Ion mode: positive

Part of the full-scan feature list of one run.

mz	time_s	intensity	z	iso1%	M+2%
682.313	879	5.8e1	1	47	-
497.280	879	4.4e1	-	-	-
721.324	879	3.3e1	-	-	-
724.321	879	3.3e1	-	-	-
618.377	879	3.0e1	-	-	-
388.122	879	2.7e1	-	-	-
588.192	879	2.3e1	-	-	-
158.961	879	1.3e1	-	-	-
497.287	880	5.1e1	-	-	-
601.393	880	3.3e1	-	-	-
367.609	880	2.9e1	-	-	-
691.382	880	2.7e1	-	-	-
550.491	880	1.8e1	-	-	-
384.667	880	1.5e1	-	-	-
617.373	880	4.5e1	-	-	-
101.076	880	2.8e1	-	-	-
811.322	880	2.2e1	-	-	-
624.778	880	2.1e1	-	-	-
548.469	880	1.5e1	-	-	-
754.472	881	2.0e1	-	-	-
512.205	881	1.4e1	-	-	-
449.238	881	6.4e1	-	-	-
302.969	881	5.9e1	-	-	-
384.164	881	2.9e1	-	-	-
728.426	881	2.0e1	-	-	-
594.556	881	1.8e1	-	-	-
532.460	881	1.8e1	-	-	-
813.302	881	1.4e1	-	-	-
354.316	882	1.9e1	-	-	-
383.169	882	6.2e1	-	-	-
616.359	882	2.7e1	-	-	-
604.540	882	1.9e1	-	-	-
482.432	882	1.9e1	-	-	-
427.232	882	1.4e1	-	-	-
536.170	883	1.3e1	-	-	-
243.884	883	4.5e1	-	-	-
182.963	883	4.0e1	-	-	-
304.962	883	2.8e1	-	-	-
115.974	883	2.3e1	-	-	-
484.452	883	1.5e1	-	-	-
535.455	883	1.4e1	-	-	-
537.164	884	3.5e1	-	-	-
518.445	884	1.8e1	-	-	-
495.447	884	1.6e1	-	-	-
648.604	884	1.3e1	-	-	-
115.970	884	2.4e1	-	-	-
531.357	884	1.9e1	-	-	-
286.903	884	1.4e1	-	-	-
508.454	885	2.6e1	-	-	-
538.495	885	2.4e1	-	-	-
508.241	885	5.2e1	-	-	-
506.223	885	2.8e1	-	-	-
594.549	885	2.0e1	-	-	-
243.878	886	5.3e1	-	-	-
744.387	886	2.6e1	-	-	-
558.465	886	1.5e1	-	-	-
485.261	886	6.2e1	-	-	-
733.376	886	3.5e1	-	-	-
142.990	886	2.7e1	-	-	-
674.391	886	2.4e1	-	-	-
967.483	886	2.1e1	-	-	-
512.480	886	1.7e1	-	-	-
138.981	886	1.6e1	-	-	-
101.515	886	1.4e1	-	-	-
223.982	887	3.4e1	-	-	-
727.437	887	2.6e1	-	-	-
284.900	887	2.5e1	-	-	-
537.157	887	2.0e1	-	-	-
618.555	887	2.0e1	-	-	-
533.458	887	1.3e1	-	-	-
271.082	887	2.1e1	-	-	-
239.234	887	1.5e1	-	-	-
540.506	888	1.9e1	-	-	-
527.396	888	2.0e1	-	-	-
582.204	888	1.7e1	-	-	-
494.428	888	1.5e1	-	-	-
290.603	888	1.3e1	-	-	-
543.166	889	4.7e1	-	-	-
223.985	889	4.4e1	-	-	-
552.515	889	2.3e1	-	-	-
636.595	889	1.5e1	-	-	-
542.169	889	4.9e1	-	-	-
580.546	889	2.5e1	-	-	-
245.871	889	2.4e1	-	-	-
574.485	889	1.7e1	-	-	-
525.481	890	1.5e1	-	-	-
478.404	890	1.5e1	-	-	-
145.958	890	3.1e1	-	-	-
522.477	890	2.5e1	-	-	-
578.532	890	2.3e1	-	-	-
524.489	890	2.3e1	-	-	-
144.988	890	2.1e1	-	-	-
291.604	890	2.0e1	-	-	-
114.022	890	1.4e1	-	-	-
576.511	891	1.9e1	-	-	-
417.214	891	1.8e1	-	-	-
523.469	891	1.4e1	-	-	-
551.506	891	1.4e1	-	-	-
302.971	891	6.2e1	-	-	-
617.389	891	3.1e1	-	-	-
579.528	891	1.5e1	-	-	-
538.507	892	2.8e1	-	-	-
482.443	892	2.7e1	-	-	-
265.246	892	2.4e1	-	-	-
113.972	892	2.3e1	-	-	-
156.992	892	2.3e1	-	-	-
596.557	892	2.2e1	-	-	-
304.966	892	2.0e1	-	-	-
600.377	892	5.8e1	-	-	-
245.877	892	3.2e1	-	-	-
715.145	892	1.3e1	-	-	-
182.962	893	6.4e1	-	-	-
646.572	893	2.1e1	-	-	-
526.507	893	2.2e1	-	-	-
602.532	893	2.2e1	-	-	-
117.964	893	1.6e1	-	-	-
563.510	893	1.6e1	-	-	-
617.378	894	4.3e1	-	-	-
542.181	894	3.3e1	-	-	-
165.988	894	2.5e1	-	-	-
141.988	895	5.5e1	-	-	-
141.958	895	4.8e1	-	-	-
508.452	895	3.5e1	-	-	-
601.389	895	2.9e1	-	-	-
158.959	895	1.7e1	-	-	-
540.519	895	2.9e1	-	-	-
552.520	895	2.7e1	-	-	-
530.434	895	1.6e1	-	-	-
137.966	895	1.4e1	-	-	-
146.988	896	1.9e1	-	-	-
686.441	896	1.6e1	-	-	-
504.420	896	1.6e1	-	-	-
114.017	896	1.4e1	-	-	-
538.181	896	2.0e1	-	-	-
456.432	896	1.6e1	-	-	-
592.543	897	2.5e1	-	-	-
311.241	897	1.8e1	-	-	-
658.584	897	1.7e1	-	-	-
158.969	897	2.7e1	-	-	-
767.380	897	2.2e1	-	-	-
560.484	897	2.2e1	-	-	-
715.132	897	2.0e1	-	-	-
616.539	897	1.8e1	-	-	-
660.571	897	1.5e1	-	-	-
100.967	897	1.4e1	-	-	-
142.988	898	3.5e1	-	-	-
601.378	898	2.6e1	-	-	-
580.165	898	2.3e1	-	-	-
641.085	898	1.3e1	-	-	-
574.499	898	1.6e1	-	-	-
508.238	899	5.8e1	-	-	-
543.172	899	3.5e1	-	-	-
548.476	899	3.2e1	-	-	-
429.240	899	3.0e1	-	-	-
615.369	899	2.6e1	-	-	-
313.898	899	2.5e1	-	-	-
617.365	899	2.3e1	-	-	-
532.450	899	2.2e1	-	-	-
224.986	899	1.6e1	-	-	-
140.963	899	1.4e1	-	-	-
405.139	899	1.4e1	-	-	-
355.313	900	3.6e1	-	-	-
506.444	900	3.2e1	-	-	-
334.151	900	2.8e1	-	-	-
580.542	900	2.7e1	-	-	-
101.013	900	2.6e1	-	-	-
529.211	900	2.5e1	-	-	-
453.756	900	2.2e1	-	-	-
572.475	900	1.8e1	-	-	-
521.460	900	1.8e1	-	-	-
336.312	900	7.1e1	-	-	-
580.178	900	2.5e1	-	-	-
494.785	900	2.3e1	-	-	-
619.560	900	1.3e1	-	-	-
566.521	901	3.8e1	-	-	-
604.538	901	2.5e1	-	-	-
498.472	901	2.3e1	-	-	-
542.516	901	1.3e1	-	-	-
713.436	901	2.6e1	-	-	-
154.971	901	2.1e1	-	-	-
927.189	901	1.8e1	-	-	-
138.981	902	3.8e1	-	-	-
113.968	902	3.7e1	-	-	-
538.497	902	3.5e1	-	-	-
662.595	902	1.7e1	-	-	-
595.559	902	1.4e1	-	-	-
144.987	902	3.9e1	-	-	-
634.581	902	2.4e1	-	-	-
586.491	902	2.0e1	-	-	-
187.986	902	1.3e1	-	-	-
101.077	903	5.2e1	-	-	-
564.508	903	3.0e1	-	-	-
602.516	903	2.2e1	-	-	-
674.597	903	1.5e1	-	-	-
284.905	903	4.4e1	-	-	-
592.544	903	3.6e1	-	-	-
610.232	903	3.2e1	-	-	-
510.473	903	3.0e1	-	-	-
599.401	903	3.0e1	-	-	-
520.449	903	2.8e1	-	-	-
